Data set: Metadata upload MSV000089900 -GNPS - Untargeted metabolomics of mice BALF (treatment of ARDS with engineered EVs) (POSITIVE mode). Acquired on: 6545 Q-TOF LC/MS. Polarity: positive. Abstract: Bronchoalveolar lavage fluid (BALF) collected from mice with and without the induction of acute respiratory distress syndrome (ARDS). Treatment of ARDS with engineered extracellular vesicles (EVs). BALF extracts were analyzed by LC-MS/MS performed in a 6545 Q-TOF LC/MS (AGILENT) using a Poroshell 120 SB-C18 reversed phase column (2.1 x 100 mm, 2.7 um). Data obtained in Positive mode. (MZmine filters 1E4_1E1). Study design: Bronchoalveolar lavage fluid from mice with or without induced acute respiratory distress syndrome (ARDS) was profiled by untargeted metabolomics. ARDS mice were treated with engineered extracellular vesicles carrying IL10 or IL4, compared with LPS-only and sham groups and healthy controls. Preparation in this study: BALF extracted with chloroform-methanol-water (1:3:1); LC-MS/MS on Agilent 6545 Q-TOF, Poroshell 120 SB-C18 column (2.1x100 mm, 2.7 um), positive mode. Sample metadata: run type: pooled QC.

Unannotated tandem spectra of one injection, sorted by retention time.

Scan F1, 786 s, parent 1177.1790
strong (>30%): 1177.180
weak (<5%): 724.857 727.789 877.771 1041.031 1041.263 1160.812 1174.954

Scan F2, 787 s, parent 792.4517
strong (>30%): 792.452
weak (<5%): 166.090 394.914 748.207 779.524 781.333 786.617 788.840 789.555 790.807 790.896

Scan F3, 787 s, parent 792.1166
strong (>30%): 792.118
weak (<5%): 89.058 161.090 662.481 675.214 689.680 692.507 716.195 760.076 770.403 770.441 772.982 780.846 782.935 783.763 784.236 785.058 787.206 790.026 790.157 790.487 790.544

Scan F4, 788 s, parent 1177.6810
strong (>30%): 1177.683
weak (<5%): 897.601 915.826 1072.258 1072.866 1165.712 1174.770 1176.157

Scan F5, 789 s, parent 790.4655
strong (>30%): 790.467
medium (5-30%): 788.716
weak (<5%): 576.634 647.346 696.417 725.415 750.369 777.601 781.967 784.294 785.493 785.771 785.939 786.781 787.617 787.978 788.034 788.225 788.515 788.647 788.773

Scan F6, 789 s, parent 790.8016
strong (>30%): 790.800
weak (<5%): 61.029 68.020 89.058 115.056 133.086 188.104 626.937 654.725 703.926 707.649 715.722 754.597 758.814 773.873 780.986 781.790 784.432 784.789 785.190 787.743 789.024

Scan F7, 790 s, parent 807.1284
strong (>30%): 807.128
weak (<5%): 97.064 177.101 209.814 483.293 648.544 661.771 711.133 712.305 731.261 740.097 756.124 769.913 774.818 784.885 792.009 792.091 801.534 805.183 805.357 805.611

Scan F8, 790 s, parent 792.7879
strong (>30%): 792.787
weak (<5%): 176.145 190.122 571.775 699.649 730.082 742.621 762.711 762.763 767.133 769.608 770.245 776.580 777.472 778.520 781.934 786.852 788.853 789.817 789.935 790.664 790.772

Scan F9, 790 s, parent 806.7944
strong (>30%): 806.794
medium (5-30%): 805.271
weak (<5%): 89.057 167.107 365.214 564.516 701.237 705.526 761.993 771.405 775.648 784.512 788.818 791.164 793.858 800.268 801.627 802.568 804.368 804.632 804.694 805.142

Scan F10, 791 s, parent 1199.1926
strong (>30%): 1199.194
weak (<5%): 661.465 699.617 815.461 1045.068 1119.769 1182.655 1186.714 1193.063 1196.229 1196.377 1196.798 1196.847 1196.934 1197.016 1197.406

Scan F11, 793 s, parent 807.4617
strong (>30%): 807.462
medium (5-30%): 804.442
weak (<5%): 133.087 184.072 448.460 460.453 672.937 783.874 785.746 785.780 791.692 794.140 800.684 801.595 803.398 804.777 805.012 805.101 805.202 805.490 805.740 805.903

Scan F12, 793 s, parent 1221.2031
strong (>30%): 1221.206
weak (<5%): 95.122 636.026 960.382 1048.446 1050.586 1065.711 1068.987 1075.765 1085.084 1163.825 1171.497 1172.906 1199.349 1209.830 1219.498

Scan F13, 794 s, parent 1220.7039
strong (>30%): 1220.706
weak (<5%): 643.021 887.483 977.581 1213.704 1217.275 1217.332 1217.797 1218.318 1218.484 1218.792 1218.865

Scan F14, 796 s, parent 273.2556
strong (>30%): 228.201 273.256
medium (5-30%): 190.120 223.130 240.874 241.891 241.967
weak (<5%): 228.258 254.960

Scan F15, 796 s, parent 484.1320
strong (>30%): 484.131
weak (<5%): 64.047 133.086 177.106 238.145 265.239 282.204 389.038 393.025 439.388 455.381 466.233 480.861 482.399 482.529

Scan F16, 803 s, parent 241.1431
strong (>30%): 117.992 171.872 241.143
medium (5-30%): 57.071 88.049 110.032 147.042 149.072 164.939 176.930 185.078 190.942 200.936 204.884 207.030 231.970
weak (<5%): 171.919 185.126 208.923 222.944

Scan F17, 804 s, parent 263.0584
strong (>30%): 55.935 57.070 84.960 85.065 121.065 126.996 156.888 193.125 196.089 198.938 210.918 215.223 226.960 230.891 231.086
medium (5-30%): 105.069 163.110 173.046 180.920 206.980 227.088 231.128

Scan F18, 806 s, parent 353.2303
strong (>30%): 353.232
medium (5-30%): 70.063 93.066 123.040 171.050 171.116 221.113 260.981 270.922 275.206 279.861 281.170 281.927 289.865 307.217 316.896 317.166 335.208
weak (<5%): 225.189 254.193 289.038 321.168

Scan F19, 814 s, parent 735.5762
strong (>30%): 735.573
medium (5-30%): 184.074 596.617 699.836 705.343 718.010 724.821 729.092 729.218 731.922 733.106 733.764 733.829 733.921 733.966 734.062
weak (<5%): 86.096 185.080 590.810 725.100 727.134 729.773

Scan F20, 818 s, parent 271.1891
strong (>30%): 271.189
medium (5-30%): 57.069 86.954 166.942 203.041 206.885 224.057
weak (<5%): 59.048 133.106 192.965 197.218 197.989 206.914 207.176 221.877 224.004 224.910 239.093 239.115

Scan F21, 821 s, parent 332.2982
strong (>30%): 282.261 332.298
medium (5-30%): 114.070 256.265
weak (<5%): 85.101 102.088 106.087 182.154 196.988 226.983 256.912 264.918 274.278 281.264 282.935 287.245 296.247 300.270 314.275

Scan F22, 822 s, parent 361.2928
strong (>30%): 361.293
weak (<5%): 282.272 298.983 301.007 316.198 328.785 328.885 329.039 330.040 342.813 343.208 343.244

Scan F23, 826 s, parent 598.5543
strong (>30%): 598.557
medium (5-30%): 592.375 592.567
weak (<5%): 274.277 281.264 282.263 325.291 404.914 438.832 527.815 544.541 566.907 567.104 592.483 595.465

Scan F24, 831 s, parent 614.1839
strong (>30%): 614.183
medium (5-30%): 605.320 606.510
weak (<5%): 73.063 175.099 492.021 573.834 581.040 581.937 582.062 595.972 597.058 599.342 608.362 608.573 609.005 612.275

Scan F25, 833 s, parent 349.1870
strong (>30%): 205.032 239.133 243.087 248.913 256.167 261.101 271.156 299.161 299.895 317.158 329.170 330.731 331.159 331.277
medium (5-30%): 57.068 113.094 202.979 276.150 293.122 315.073 319.122 331.185

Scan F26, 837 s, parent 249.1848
strong (>30%): 83.086 95.082 145.021 216.979 249.184
medium (5-30%): 83.111 135.079 142.906 145.100 170.923 184.884 184.958 185.030 185.961 198.939 230.957 230.985 234.948
weak (<5%): 95.121 129.012 210.983 217.007

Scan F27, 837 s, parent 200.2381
strong (>30%): 71.085 200.241
medium (5-30%): 55.053 57.069 84.958 86.974 136.933
weak (<5%): 103.923 168.092 168.116 168.931

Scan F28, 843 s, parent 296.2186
strong (>30%): 264.193 296.220
medium (5-30%): 67.052 116.053 161.098 182.923 190.972 220.942 223.093 232.945 240.134 245.962 249.185 260.937 262.124 265.196 279.235
weak (<5%): 135.081 149.057 201.128 246.884 264.122

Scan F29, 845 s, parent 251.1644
strong (>30%): 81.069 111.080 143.969 174.949 186.977 198.909 200.926 205.018 215.939
medium (5-30%): 93.071 100.932 149.093 170.927 186.945 200.959 204.904 214.938 218.910 219.103
weak (<5%): 144.034 147.119 201.003

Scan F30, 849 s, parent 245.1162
strong (>30%): 83.084 174.964 183.015 222.126 245.113
medium (5-30%): 58.075 63.065 63.080 73.025 84.087 84.956 88.036 144.967 146.949 168.925 178.131 180.954 181.089 188.026 200.906 226.906
weak (<5%): 213.819

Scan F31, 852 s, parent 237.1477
strong (>30%): 237.147
medium (5-30%): 127.110 178.999 181.087 204.921 204.958 218.941 221.071
weak (<5%): 71.082 109.101 127.136 127.156 206.165 219.040 219.173 222.011 228.874

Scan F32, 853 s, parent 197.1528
strong (>30%): 57.071 80.945 82.945 91.052 100.991 118.944 123.079 127.074 133.024 134.966 137.094 147.079 164.908 164.981 168.091 169.118 178.960 179.030
medium (5-30%): 79.054 99.976 141.087 179.146

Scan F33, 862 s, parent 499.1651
strong (>30%): 499.165
weak (<5%): 83.062 128.983 345.911 354.019 454.334 466.716 467.076 468.111 470.534 472.375 478.272 490.538 496.068 497.073

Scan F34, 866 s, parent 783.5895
strong (>30%): 369.385
medium (5-30%): 59.048 67.016 81.033 89.060 103.076 106.986 107.085 117.091 119.088 130.156 133.084 135.078 178.112 184.078 205.104 369.242 370.395 666.411 701.386 775.947 776.838

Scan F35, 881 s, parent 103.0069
strong (>30%): 70.980 103.005
medium (5-30%): 69.984 74.033 74.939 75.010 84.962 85.030
weak (<5%): 74.109

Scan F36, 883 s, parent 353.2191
strong (>30%): 264.841 265.168 287.176 294.848 323.864 331.165 331.193 353.221
medium (5-30%): 73.030 146.091 177.114 221.138 235.814 243.153 254.146 279.845 287.681 302.025 309.206 321.125 321.861 343.682

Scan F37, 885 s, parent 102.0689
strong (>30%): 58.042 73.029 80.053
medium (5-30%): 69.983 74.032 75.001
weak (<5%): 70.978 71.049

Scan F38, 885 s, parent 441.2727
strong (>30%): 287.179 309.191 353.220 375.235 397.242 441.274
medium (5-30%): 190.120 199.129 283.177 305.193 317.989 345.014 364.228 367.868 367.894 403.667 406.459 412.237 416.857 420.682 422.153 436.762

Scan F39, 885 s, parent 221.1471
strong (>30%): 221.150
medium (5-30%): 57.071 80.056 133.086 151.075 163.073 165.091 177.111 199.127
weak (<5%): 89.059 124.082 125.056 127.043 133.174 150.960 165.115 165.217 177.170 203.073

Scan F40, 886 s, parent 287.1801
strong (>30%): 177.112 199.126 221.140 243.152
medium (5-30%): 73.029 89.057 102.070 115.075 124.084 133.086 155.095 191.181 200.169 254.986 255.107 259.224 265.160
weak (<5%): 205.190 269.214 281.099

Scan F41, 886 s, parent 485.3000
strong (>30%): 485.297
medium (5-30%): 133.087 177.112 243.152 375.225 383.074 435.131 441.271 441.768 447.168 448.385 450.984 453.391 455.946 461.561 463.685 469.179 473.388 474.292 480.296 483.389 483.730

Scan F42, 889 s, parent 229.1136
strong (>30%): 197.085
medium (5-30%): 81.068 144.065
weak (<5%): 126.948 197.213

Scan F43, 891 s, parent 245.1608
strong (>30%): 192.182 213.132 245.162
medium (5-30%): 83.050 95.084 96.086 126.100 153.127 154.128 157.088 209.211 213.030 227.167 231.144
weak (<5%): 59.003 109.108 135.114 192.946

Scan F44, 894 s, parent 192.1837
strong (>30%): 182.963 192.182
medium (5-30%): 77.039 85.065 109.104 119.084 136.119 159.983 161.028 161.097 164.009 166.091 173.960 174.993 177.110
weak (<5%): 109.874 136.154 161.121 166.139 176.980 183.004 183.036

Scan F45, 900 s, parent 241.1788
strong (>30%): 241.179
medium (5-30%): 81.031 153.086 183.135 208.975
weak (<5%): 80.023 81.065 139.070 168.111 208.945

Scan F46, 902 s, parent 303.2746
strong (>30%): 303.274
medium (5-30%): 133.083 245.108
weak (<5%): 85.100 97.099 189.047 231.087 256.150 270.916 271.073 271.116 271.170 286.213 287.222

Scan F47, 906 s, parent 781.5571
strong (>30%): 781.557
weak (<5%): 86.096 415.254 425.389 472.051 479.450 496.018 510.996 679.090 728.880 736.046 749.314 749.815 754.520 763.030 769.031 772.383 775.967 779.969

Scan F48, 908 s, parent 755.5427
strong (>30%): 755.545
medium (5-30%): 729.850 751.541
weak (<5%): 133.086 146.980 201.110 315.705 369.381 396.201 479.336 572.475 573.492 619.273 626.929 684.907 697.493 718.284 725.824 731.257 749.361 751.629

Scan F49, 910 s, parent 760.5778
strong (>30%): 760.575
weak (<5%): 98.066 184.075 480.882 531.798 616.038 616.401 665.013 671.903 702.299 724.376 740.884 750.469 752.006 754.795 755.169 756.401 757.102

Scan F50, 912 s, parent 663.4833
strong (>30%): 663.483
medium (5-30%): 613.239 632.411 658.457 660.441 660.797 661.395
weak (<5%): 87.042 133.088 144.082 293.201 295.187 440.261 615.774 622.277 637.690 643.722 655.487 656.851 657.905 660.289

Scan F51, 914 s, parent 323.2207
strong (>30%): 323.221
medium (5-30%): 291.193
weak (<5%): 181.863 193.124 259.033 290.926 290.945 291.035 291.109 291.134 291.933 305.210

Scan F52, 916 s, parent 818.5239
strong (>30%): 818.522
medium (5-30%): 786.585 792.901 813.590
weak (<5%): 441.269 507.812 553.041 616.101 731.921 734.001 772.163 784.000 791.279 795.930 803.400 809.160 809.962 810.479 812.553 815.979

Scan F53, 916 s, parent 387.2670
strong (>30%): 295.196
medium (5-30%): 86.096 296.200
weak (<5%): 57.071 123.117 163.017 181.025 320.022 387.270

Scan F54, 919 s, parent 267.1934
strong (>30%): 267.195
medium (5-30%): 57.067 109.100 141.123 174.078 234.089 234.995
weak (<5%): 109.140 111.117 174.148 251.133

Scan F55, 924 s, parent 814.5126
strong (>30%): 756.552
medium (5-30%): 73.030 80.056 86.097 102.065 117.089 134.083 146.985 159.099 175.093 332.330 449.231 492.797 551.503 553.508 573.486 697.482 733.761 754.536 757.557 758.556 806.789

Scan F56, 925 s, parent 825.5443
strong (>30%): 698.486 757.555
medium (5-30%): 80.945 83.048 99.046 133.088 146.983 314.998 423.090 502.330 574.492 639.832 697.477 756.550 758.558 796.834
weak (<5%): 73.065 85.099 284.062 479.333 552.508 562.307

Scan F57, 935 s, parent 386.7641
strong (>30%): 295.195
medium (5-30%): 86.098 163.015 296.199
weak (<5%): 56.964 89.060 123.117 162.945 222.021 282.931 293.179 294.187 306.258

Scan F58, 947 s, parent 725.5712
strong (>30%): 301.144 542.494 666.482
medium (5-30%): 81.068 86.097 121.100 146.983 295.203 361.272 362.279 385.757 447.432 457.260 497.382
weak (<5%): 57.068 85.102 89.059 95.084 130.058 176.149 575.509 723.312

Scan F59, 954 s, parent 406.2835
strong (>30%): 86.094 129.021 138.014 174.996 185.083 189.103 303.215 335.166
medium (5-30%): 185.882 234.815 258.159 263.124 283.265 297.134 329.160 330.154 341.007 341.707 342.189 377.263
weak (<5%): 260.829

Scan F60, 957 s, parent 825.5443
strong (>30%): 757.557
medium (5-30%): 58.076 86.096 103.078 146.981 171.112 479.327 505.226 552.507 573.490 574.490 697.479 698.482 721.492 756.549 758.563
weak (<5%): 89.061 419.268 478.326 501.313 531.253 578.255

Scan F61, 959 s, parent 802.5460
strong (>30%): 478.332 756.546 802.542
medium (5-30%): 86.098 117.052 177.059 187.018 227.083 228.081 252.049 346.258 546.304 697.461 698.490 743.462 743.508 757.383 757.552 780.553
weak (<5%): 124.082 313.276 651.932

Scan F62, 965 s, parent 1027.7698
strong (>30%): 1027.768
medium (5-30%): 756.554
weak (<5%): 697.471 757.552

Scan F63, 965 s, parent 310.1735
strong (>30%): 266.180 310.173
medium (5-30%): 222.152 223.138
weak (<5%): 81.994 121.100 267.180 278.205 278.229
